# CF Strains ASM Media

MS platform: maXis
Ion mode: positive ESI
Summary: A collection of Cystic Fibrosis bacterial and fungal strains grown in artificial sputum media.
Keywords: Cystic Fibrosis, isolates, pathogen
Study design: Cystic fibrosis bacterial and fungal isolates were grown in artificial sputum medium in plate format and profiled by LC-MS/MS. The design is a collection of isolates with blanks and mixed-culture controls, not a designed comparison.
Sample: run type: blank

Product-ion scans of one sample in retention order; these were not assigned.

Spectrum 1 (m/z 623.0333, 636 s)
{"mz": [264.2672, 623.0308, 540.0070, 477.9852, 282.2821, 620.3685, 395.9732, 265.2724, 558.0219, 573.3566, 455.9875, 493.9964, 475.9978, 367.9860, 500.2545, 541.0057, 246.0776, 294.0511, 232.9851, 117.0946, 619.7654, 125.9952, 252.2649, 131.0884, 250.2572, 337.2757, 415.9702, 467.6754], "intensity": [100, 85, 45, 33, 29, 24, 24, 20, 20, 19, 17, 17, 17, 17, 15, 15, 15, 14, 14, 14, 14, 13, 13, 13, 13, 13, 13, 13]}

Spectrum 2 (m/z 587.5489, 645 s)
{"mz": [587.5505, 175.1432, 224.2094, 312.3069, 105.0689, 584.8100, 585.6276, 289.3252, 60.0482, 429.3010, 532.4294, 291.2116, 406.2844, 283.2543, 570.5392, 133.0851, 400.1732, 572.5732, 157.1074, 340.3308, 557.9979, 371.2458, 475.1852, 584.5909, 117.9587, 331.2536, 585.4832, 568.4804], "intensity": [100, 10, 8, 8, 7, 7, 7, 7, 7, 7, 6, 6, 6, 6, 6, 6, 6, 6, 5, 5, 5, 5, 5, 5, 5, 5, 5, 4]}

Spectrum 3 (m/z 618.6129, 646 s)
{"mz": [264.2686, 540.0117, 265.2709, 573.3711, 352.8835, 455.9834, 112.0773, 416.9554, 338.3498, 413.9799, 354.3712, 475.9942, 602.5364, 250.9157, 157.1248, 436.9615, 141.1615, 87.0439, 406.4206, 423.9294, 577.4973, 618.6080, 362.3044, 479.3759, 487.2903, 351.9601, 278.2483, 327.3326], "intensity": [100, 74, 51, 42, 33, 32, 31, 31, 31, 30, 29, 29, 29, 29, 27, 27, 27, 26, 26, 26, 26, 26, 25, 25, 25, 24, 24, 23]}

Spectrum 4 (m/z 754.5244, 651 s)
{"mz": [184.0751, 203.1310, 754.5349, 752.5291, 659.5988, 201.1254, 694.5085, 613.5543, 443.2291, 414.2483, 617.4827, 377.2640, 611.5283, 164.0034, 195.0072, 191.1293, 537.4314, 697.4899, 751.3858, 200.9281, 233.1792, 281.1405, 287.1854, 144.8723, 200.1174, 689.6254, 708.8795, 191.1540], "intensity": [100, 14, 10, 9, 9, 9, 8, 7, 7, 7, 7, 7, 7, 6, 6, 6, 6, 6, 6, 6, 6, 6, 6, 6, 6, 6, 6, 5]}

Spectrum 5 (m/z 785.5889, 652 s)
{"mz": [184.0740, 146.9825, 722.4754, 185.0759, 85.1038, 87.1014, 187.0755, 424.3225, 645.5688, 206.1434, 599.4662, 781.5404, 176.1417, 576.4969, 203.1320, 598.5664, 643.5703, 708.4988, 120.9832, 147.9886, 783.6868, 183.8891, 261.1668, 82.0724, 506.2523, 598.4881, 643.5350, 253.0679], "intensity": [100, 12, 9, 9, 7, 6, 6, 6, 6, 5, 5, 5, 5, 5, 5, 5, 5, 5, 4, 4, 4, 4, 4, 4, 4, 4, 4, 4]}

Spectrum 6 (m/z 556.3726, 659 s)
{"mz": [117.0945, 241.2185, 379.1466, 405.3192, 309.0903, 551.8448, 538.5242, 314.2913, 130.0956, 133.0873, 554.5284, 554.5655, 109.1047, 233.1914, 427.2510, 159.1170, 436.3591, 457.2746, 490.4240, 299.0625, 552.6483, 553.5692, 283.2643, 279.1210, 373.0749, 443.9995, 541.5499, 328.8231], "intensity": [100, 90, 86, 85, 75, 75, 73, 71, 70, 70, 70, 69, 66, 66, 66, 62, 62, 62, 62, 60, 58, 53, 52, 48, 45, 44, 42, 41]}

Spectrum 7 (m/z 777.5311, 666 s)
{"mz": [215.1618, 721.4725, 662.6120, 616.5727, 146.9801, 264.1825, 775.5145, 208.1547, 87.0467, 117.0989, 206.1371, 564.3788, 641.5800, 86.0970, 291.2321, 218.1492, 495.4068, 233.1773, 774.5578, 598.4844, 737.9637, 732.6920, 175.1380, 317.2516, 604.5389, 605.5461, 678.5413, 634.5903], "intensity": [100, 58, 53, 50, 47, 46, 46, 42, 40, 40, 40, 39, 39, 37, 37, 35, 35, 34, 34, 34, 34, 33, 32, 32, 32, 32, 32, 31]}

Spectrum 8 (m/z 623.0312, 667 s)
{"mz": [623.0305, 331.9560, 264.2743, 477.9879, 558.0054, 620.3612, 541.0115, 416.9625, 95.0832, 245.9417, 227.9906, 393.9704, 407.7243, 389.9954, 413.9870, 479.0019, 620.7134, 196.1053, 605.6245, 366.2721, 621.3772, 186.0953, 620.3991, 333.9509, 329.9511, 153.1634, 298.1215, 311.3066], "intensity": [100, 51, 47, 42, 42, 39, 38, 37, 32, 32, 28, 28, 28, 28, 28, 27, 26, 26, 26, 24, 24, 24, 24, 24, 23, 23, 22, 22]}

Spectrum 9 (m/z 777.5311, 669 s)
{"mz": [721.4761, 157.1233, 146.9807, 597.1517, 177.1177, 462.2359, 206.1411, 597.4962, 159.1370, 238.1134, 142.0959, 277.2014, 551.3872, 733.5258, 273.2047, 677.6402, 643.5327, 774.6287, 131.0371, 332.2515, 461.2705, 242.2906, 306.1651, 596.0933, 597.4238, 553.1390, 258.1590, 622.5444], "intensity": [100, 53, 47, 41, 40, 38, 37, 37, 37, 36, 36, 35, 35, 35, 34, 34, 34, 34, 33, 33, 33, 33, 32, 32, 32, 32, 30, 29]}

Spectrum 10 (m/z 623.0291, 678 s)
{"mz": [264.2698, 540.0103, 623.0294, 265.2701, 621.3602, 311.2918, 282.2789, 558.0253, 292.9742, 477.9933, 620.3820, 619.3642, 394.9721, 621.4378, 181.9502, 399.2265, 457.9796, 539.8571, 559.0208, 520.0207, 475.9760, 478.9833, 262.2556, 391.9636, 541.0150, 179.8195, 285.9499, 562.3298], "intensity": [100, 92, 74, 70, 54, 50, 48, 46, 46, 44, 44, 41, 37, 35, 32, 32, 31, 30, 30, 29, 28, 28, 28, 28, 28, 27, 27, 27]}

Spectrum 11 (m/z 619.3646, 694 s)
{"mz": [619.3624, 573.3563, 476.0027, 616.6219, 616.5678, 331.9515, 411.9911, 540.0004, 264.2670, 533.1618, 281.2596, 617.2705, 199.0973, 188.1558, 285.2609, 143.0687, 466.2906, 218.9594, 558.0618, 602.0076, 250.2583, 557.9538, 385.0165, 265.2780, 284.8112, 381.0134, 558.0242, 571.4113], "intensity": [100, 80, 74, 70, 64, 56, 55, 55, 54, 50, 48, 47, 46, 44, 43, 42, 42, 41, 41, 41, 40, 40, 39, 38, 38, 38, 38, 38]}

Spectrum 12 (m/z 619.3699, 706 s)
{"mz": [619.3651, 617.5851, 233.1824, 573.3632, 479.8986, 495.0574, 490.3186, 478.0045, 617.4081, 393.9980, 487.8173, 311.9418, 264.2618, 117.0967, 494.0009, 354.3714, 540.0176, 268.9893, 549.4056, 292.2949, 491.0364, 199.0980, 436.1725, 413.9614, 604.5928, 617.2542, 310.3157, 340.3493], "intensity": [100, 46, 39, 37, 37, 36, 35, 35, 35, 34, 33, 32, 31, 30, 29, 28, 28, 27, 27, 27, 27, 26, 26, 26, 26, 25, 24, 24]}

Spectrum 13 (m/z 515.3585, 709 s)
{"mz": [515.3574, 513.5208, 318.8003, 512.5314, 513.1604, 327.8156, 445.2583, 383.2794, 309.1052, 276.7490, 319.8316, 274.2678, 449.1930, 461.3189, 252.8725, 276.2631, 470.3457, 473.2818, 513.4167, 285.2727, 363.7967, 427.2729, 489.0969, 286.8293, 411.2369, 322.2571, 448.3003, 457.2547], "intensity": [100, 14, 14, 13, 12, 11, 11, 10, 10, 10, 10, 9, 9, 9, 9, 9, 9, 9, 9, 9, 9, 9, 9, 8, 8, 8, 7, 7]}

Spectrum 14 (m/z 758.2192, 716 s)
{"mz": [184.0744, 299.0626, 429.0896, 355.0692, 281.0544, 359.0312, 503.1101, 415.0347, 356.0698, 239.0970, 167.0590, 300.0635, 185.0780, 301.0642, 416.0408, 341.0208, 223.0789, 361.0222, 504.1073, 758.2095, 221.0867, 147.0662, 225.0463, 282.0552, 430.0896, 505.1050, 313.1142, 360.0295], "intensity": [100, 55, 21, 19, 18, 16, 14, 13, 11, 11, 10, 9, 9, 8, 8, 7, 7, 7, 7, 7, 7, 6, 6, 6, 6, 6, 6, 5]}

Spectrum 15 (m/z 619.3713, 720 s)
{"mz": [619.3654, 540.0051, 262.2567, 151.0773, 393.9673, 616.5811, 280.2754, 455.9846, 477.9970, 417.2408, 289.9519, 413.9752, 574.3686, 107.9660, 242.9202, 558.0135, 295.1846, 331.9594, 617.6155, 383.3046, 509.2098, 564.6541, 391.2103, 399.2602, 489.1848, 490.2952, 415.9776, 425.2823], "intensity": [100, 20, 17, 16, 16, 16, 15, 15, 15, 14, 14, 14, 14, 13, 13, 13, 13, 12, 12, 12, 12, 12, 12, 11, 11, 11, 11, 11]}

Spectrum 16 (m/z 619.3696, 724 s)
{"mz": [619.3674, 262.2598, 616.5956, 573.3610, 540.0087, 229.9222, 472.7717, 162.0547, 491.3019, 432.8008, 334.9624, 370.9673, 292.0068, 350.9752, 423.2597, 426.2011, 235.0444, 427.9840, 617.2852, 320.1232, 415.9669, 549.3417, 614.2220, 247.9997, 617.5825, 308.9165, 478.0056, 617.4193], "intensity": [100, 36, 32, 31, 30, 28, 26, 25, 24, 23, 23, 23, 22, 21, 21, 20, 20, 20, 20, 19, 19, 19, 19, 18, 18, 18, 18, 17]}

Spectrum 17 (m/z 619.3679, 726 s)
{"mz": [619.3640, 617.4254, 616.5645, 540.0037, 164.9980, 554.9692, 617.3954, 515.3250, 101.0652, 353.0108, 353.2835, 351.3210, 392.2561, 456.0009, 573.3623, 269.0579, 377.2374, 542.0133, 572.5405, 478.0011, 558.4494, 617.4608, 87.0477, 617.3335, 291.2425, 414.9653, 617.2990, 198.1037], "intensity": [100, 23, 22, 19, 18, 18, 17, 16, 16, 15, 15, 15, 15, 15, 15, 15, 14, 14, 14, 14, 14, 14, 14, 13, 13, 13, 13, 13]}

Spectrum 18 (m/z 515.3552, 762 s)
{"mz": [515.3577, 283.2602, 469.3149, 284.2722, 274.2734, 411.2394, 512.5034, 256.2660, 513.5039, 256.8383, 228.9578, 513.5820, 397.7945, 257.2721, 513.4153, 473.2715, 354.8127, 498.5038, 474.2753, 176.0624, 163.0019, 336.7973, 446.2723, 491.8642, 512.4653, 252.8811, 294.2758, 329.0032], "intensity": [100, 28, 19, 17, 14, 14, 14, 12, 12, 12, 12, 12, 11, 11, 11, 10, 10, 10, 10, 9, 9, 9, 9, 9, 9, 9, 9, 8]}

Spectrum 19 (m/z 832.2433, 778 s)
{"mz": [355.0738, 299.0627, 429.0901, 356.0748, 124.0883, 239.1007, 281.0525, 357.0699, 578.1375, 165.1183, 283.0143, 264.2744, 360.0391, 221.0848, 762.4938, 649.6399, 764.4927, 505.1081, 295.1023, 166.1038, 301.0631, 332.9826, 631.6180, 355.1274, 503.1116, 403.9890, 431.0781, 346.9611], "intensity": [100, 46, 45, 36, 34, 32, 32, 25, 25, 25, 23, 23, 22, 22, 21, 21, 21, 21, 20, 20, 20, 20, 20, 18, 18, 18, 18, 17]}

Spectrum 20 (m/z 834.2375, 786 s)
{"mz": [355.0721, 299.0602, 239.1030, 429.0828, 356.0720, 762.4988, 415.0316, 281.0488, 149.0434, 417.0367, 831.5882, 240.0963, 357.0685, 578.1083, 431.0900, 503.1102, 295.1131, 796.5430, 207.9967, 765.5052, 415.1143, 647.5949, 415.0738, 374.0889, 629.0084, 301.0614, 133.1079, 207.0403], "intensity": [100, 68, 36, 33, 33, 28, 27, 26, 24, 23, 22, 21, 21, 19, 19, 18, 17, 17, 17, 17, 17, 17, 16, 16, 16, 16, 15, 15]}

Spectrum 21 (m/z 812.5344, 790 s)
{"mz": [184.0747, 207.9996, 185.0801, 810.6099, 146.9817, 627.5782, 812.5270, 751.5262, 752.5360, 751.5762, 87.1015, 626.5223, 96.9258, 606.5646, 242.8486, 430.9576, 120.9658, 530.2673, 755.2090, 147.1159, 352.9013, 588.6000, 713.6518, 551.5026, 725.5215, 508.2854, 750.5238, 284.0481], "intensity": [100, 37, 13, 12, 12, 11, 9, 9, 9, 8, 7, 7, 7, 7, 6, 6, 6, 6, 6, 6, 6, 6, 6, 6, 6, 5, 5, 5]}

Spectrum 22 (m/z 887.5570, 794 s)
{"mz": [283.0219, 887.5610, 627.5308, 603.5331, 284.0291, 184.0721, 625.5207, 628.5347, 607.5502, 703.6129, 606.5607, 770.6296, 885.5225, 321.0150, 269.1256, 687.6212, 166.1280, 643.5186, 181.0719, 121.1032, 205.1965, 372.7455, 631.6179, 275.9777, 625.3389, 650.5520, 138.0563, 885.6854], "intensity": [100, 21, 20, 16, 14, 13, 13, 12, 11, 11, 10, 10, 10, 10, 9, 9, 9, 9, 9, 9, 9, 9, 9, 9, 9, 9, 8, 8]}

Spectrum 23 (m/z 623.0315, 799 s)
{"mz": [540.0073, 623.0352, 558.0204, 455.9898, 478.9858, 477.9901, 393.9681, 490.0583, 542.0123, 475.9001, 86.0415, 541.0320, 513.1855, 272.8071, 548.8087, 124.1188, 216.2768, 234.9034, 333.9462, 371.9620, 620.1854, 195.8713, 470.4302, 540.9926, 229.9847, 288.9397, 457.7165, 476.0043], "intensity": [100, 77, 46, 29, 29, 29, 26, 24, 23, 22, 20, 20, 19, 19, 19, 19, 19, 19, 19, 19, 19, 18, 18, 18, 18, 18, 18, 17]}

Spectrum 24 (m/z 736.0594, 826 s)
{"mz": [644.0122, 645.0126, 115.0370, 502.3188, 199.1426, 555.7409, 509.8091, 583.2576, 632.8979, 644.8710, 581.9861, 432.7990, 592.8260, 676.8945, 495.8397, 553.8072, 647.0283, 496.8184, 424.8912, 483.2305, 412.7483, 438.8953, 622.0273, 435.4207, 518.7120, 678.2036, 448.4247, 584.7468], "intensity": [100, 32, 22, 14, 13, 11, 10, 9, 9, 9, 9, 9, 9, 8, 8, 8, 8, 8, 8, 8, 7, 7, 7, 7, 7, 7, 7, 7]}
